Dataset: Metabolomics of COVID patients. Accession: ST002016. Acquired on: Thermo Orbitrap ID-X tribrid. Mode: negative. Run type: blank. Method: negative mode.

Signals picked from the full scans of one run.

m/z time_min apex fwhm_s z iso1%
116.9260 1.83 3.7e6 8 - -
99.9237 1.84 1.1e6 12 - -
112.9833 1.92 1.1e6 11 - -
89.0225 1.98 1.2e6 12 - -
112.9833 2.00 9.2e5 3 - -
116.9260 2.03 3.6e6 9 - -
99.9237 2.03 9.8e5 4 - -
112.9833 2.06 9.2e5 11 - -
89.0225 2.07 9.2e5 2 - -
116.9261 2.14 3.6e6 8 - -
99.9237 2.14 8.7e5 3 - -
89.0226 2.18 9.7e5 3 - -
116.9261 2.19 2.9e6 2 - -
89.0226 2.20 1.2e6 3 - -
207.8322 2.21 8.2e5 24 - -
89.0226 2.22 9.5e5 2 - -
197.8036 2.26 3.0e6 15 1 2
205.8353 2.26 8.5e5 20 - -
195.8067 2.27 2.4e6 15 - -
116.9261 2.27 3.5e6 2 - -
99.9238 2.29 8.3e5 2 - -
89.0226 2.30 1.1e6 7 - -
99.9237 2.36 8.6e5 5 - -
116.9261 2.37 3.4e6 4 - -
89.0226 2.42 1.0e6 4 - -
116.9260 2.47 3.7e6 3 - -
99.9238 2.49 9.3e5 2 - -
89.0226 2.50 1.2e6 5 - -
99.9237 2.51 1.0e6 2 - -
116.9260 2.55 3.8e6 3 - -
99.9237 2.56 1.1e6 3 - -
112.9833 2.58 8.9e5 3 - -
116.9261 2.62 3.6e6 2 - -
99.9237 2.65 1.2e6 7 - -
89.0226 2.66 1.2e6 9 - -
116.9260 2.68 3.9e6 5 1 0
99.9237 2.68 1.1e6 2 - -
112.9833 2.68 9.3e5 2 - -
89.0226 2.69 1.1e6 4 - -
100.9315 2.70 8.8e5 2 - -
116.9261 2.77 3.9e6 2 1 0
99.9237 2.77 1.3e6 6 - -
89.0225 2.77 1.1e6 7 - -
112.9833 2.77 9.7e5 3 - -
100.9315 2.77 9.9e5 6 - -
100.9315 2.80 9.3e5 2 - -
116.9261 2.83 3.9e6 1 1 0
100.9314 2.83 1.0e6 3 - -
99.9238 2.85 1.1e6 2 - -
116.9260 2.86 4.1e6 5 - -
89.0226 2.86 1.1e6 2 - -
116.9260 2.92 4.0e6 5 - -
99.9237 2.92 1.3e6 10 - -
112.9833 2.92 1.0e6 4 - -
89.0226 2.93 1.2e6 1 - -
100.9315 2.93 1.1e6 10 - -
99.9237 2.93 1.1e6 2 - -
99.9237 3.02 1.2e6 2 - -
112.9833 3.02 1.0e6 5 - -
116.9260 3.03 4.0e6 7 - -
99.9237 3.03 1.3e6 1 - -
100.9315 3.03 1.1e6 4 - -
89.0226 3.08 1.2e6 12 - -
116.9260 3.10 3.9e6 4 - -
99.9237 3.13 1.3e6 2 - -
112.9833 3.13 1.0e6 2 - -
116.9260 3.15 4.0e6 1 - -
116.9260 3.16 4.1e6 4 - -
99.9237 3.16 1.4e6 4 - -
100.9315 3.18 1.2e6 8 - -
89.0226 3.18 1.2e6 15 - -
112.9833 3.18 1.1e6 5 - -
100.9315 3.19 1.2e6 3 - -
99.9237 3.21 1.3e6 3 - -
100.9315 3.23 1.2e6 4 - -
112.9833 3.24 9.8e5 2 - -
99.9237 3.28 1.4e6 3 - -
116.9261 3.29 3.6e6 2 1 0
116.9260 3.33 4.1e6 8 1 0
100.9315 3.33 1.2e6 9 - -
112.9833 3.33 1.1e6 7 - -
99.9237 3.34 1.3e6 4 - -
116.9260 3.37 4.1e6 4 - -
112.9833 3.37 1.1e6 7 - -
89.0226 3.38 1.1e6 2 - -
116.9261 3.42 3.7e6 2 - -
99.9237 3.43 1.3e6 5 - -
89.0226 3.43 1.2e6 4 - -
116.9260 3.46 4.1e6 5 1 0
100.9315 3.48 1.3e6 5 - -
116.9260 3.49 4.1e6 6 - -
99.9238 3.54 1.3e6 3 - -
99.9237 3.56 1.4e6 3 - -
112.9833 3.59 9.8e5 3 - -
89.0225 3.59 8.9e5 2 - -
112.9833 3.60 1.1e6 3 - -
116.9260 3.61 4.2e6 5 1 0
89.0226 3.62 1.2e6 3 - -
100.9315 3.62 1.3e6 2 - -
116.9261 3.64 3.8e6 2 - -
99.9237 3.65 1.4e6 8 - -
116.9260 3.65 4.1e6 3 - -
89.0226 3.67 1.2e6 6 - -
100.9315 3.68 1.3e6 6 - -
112.9833 3.68 1.1e6 18 - -
116.9260 3.70 4.1e6 4 1 0
100.9315 3.74 1.3e6 2 - -
116.9260 3.76 4.2e6 3 - -
99.9237 3.76 1.5e6 8 - -
89.0226 3.76 1.1e6 3 - -
116.9260 3.79 4.2e6 2 - -
89.0226 3.80 1.1e6 3 - -
100.9315 3.81 1.2e6 2 - -
116.9260 3.84 4.1e6 5 1 0
89.0225 3.85 1.0e6 3 - -
100.9315 3.87 1.3e6 2 - -
89.0226 3.87 1.1e6 1 - -
100.9315 3.90 1.4e6 4 - -
89.0226 3.90 1.1e6 5 - -
99.9237 3.90 1.5e6 11 - -
116.9260 3.91 4.2e6 5 - -
100.9315 3.96 1.2e6 2 - -
112.9833 3.96 1.1e6 8 - -
100.9315 3.97 1.4e6 5 - -
116.9260 3.98 4.1e6 5 - -
89.0225 4.01 1.1e6 2 - -
112.9833 4.04 1.1e6 2 - -
99.9237 4.09 1.5e6 5 - -
116.9261 4.10 3.8e6 3 - -
99.9238 4.11 1.4e6 2 - -
100.9315 4.12 1.4e6 4 - -
116.9260 4.14 4.2e6 3 1 0
112.9833 4.15 1.1e6 7 - -
89.0226 4.15 1.1e6 8 - -
89.0226 4.18 1.0e6 2 - -
116.9261 4.23 4.1e6 4 - -
99.9237 4.24 1.5e6 10 - -
89.0226 4.24 1.1e6 5 - -
116.9260 4.24 4.3e6 9 1 0
100.9315 4.24 1.5e6 10 - -
112.9833 4.27 1.1e6 5 - -
100.9315 4.29 1.3e6 2 - -
89.0226 4.29 9.6e5 3 - -
100.9315 4.31 1.5e6 4 - -
112.9833 4.31 1.1e6 7 - -
99.9238 4.37 1.4e6 2 - -
100.9315 4.38 1.5e6 11 - -
112.9833 4.38 1.1e6 2 - -
116.9260 4.39 4.2e6 4 1 0
89.0226 4.40 1.1e6 9 - -
116.9260 4.47 4.2e6 4 - -
89.0226 4.47 1.0e6 5 - -
99.9237 4.56 1.6e6 12 - -
112.9834 4.56 1.1e6 5 - -
89.0226 4.56 1.1e6 2 - -
116.9260 4.56 4.3e6 3 1 0
100.9315 4.56 1.6e6 4 - -
112.9833 4.57 1.1e6 11 - -
89.0226 4.57 1.0e6 7 - -
99.9237 4.58 1.5e6 3 - -
116.9260 4.60 4.4e6 9 - -
89.0225 4.63 9.2e5 2 - -
100.9315 4.68 1.6e6 5 - -
99.9237 4.69 1.5e6 3 - -
89.0226 4.69 1.0e6 4 - -
99.9237 4.73 1.6e6 5 - -
112.9833 4.73 1.2e6 5 - -
89.0226 4.73 1.0e6 4 - -
112.9833 4.75 1.0e6 4 - -
100.9315 4.80 1.7e6 9 - -
116.9260 4.81 4.1e6 3 1 0
89.0226 4.81 1.0e6 11 - -
116.9260 4.87 4.3e6 6 - -
99.9237 4.89 1.6e6 10 - -
112.9833 4.89 1.2e6 6 - -
100.9314 4.91 1.6e6 5 - -
100.9315 4.97 1.6e6 2 - -
116.9260 5.00 4.3e6 8 1 0
100.9315 5.00 1.6e6 5 - -
99.9237 5.00 1.6e6 4 - -
112.9833 5.00 1.2e6 8 - -
99.9237 5.03 1.7e6 4 - -
89.0226 5.03 1.0e6 5 - -
112.9833 5.04 1.2e6 4 - -
116.9260 5.09 4.4e6 8 - -
100.9315 5.09 1.8e6 10 - -
112.9833 5.09 1.2e6 2 - -
112.9833 5.10 1.2e6 2 - -
99.9237 5.13 1.6e6 6 - -
112.9833 5.13 1.2e6 5 - -
116.9260 5.14 4.3e6 4 - -
99.9237 5.19 1.6e6 2 - -
116.9260 5.20 4.3e6 6 - -
89.0226 5.20 1.0e6 2 - -
112.9834 5.21 1.1e6 2 - -
112.9833 5.22 1.2e6 5 - -
89.0226 5.24 1.0e6 5 - -
99.9237 5.25 1.6e6 7 - -
116.9260 5.27 4.2e6 2 - -
100.9315 5.27 1.7e6 5 - -
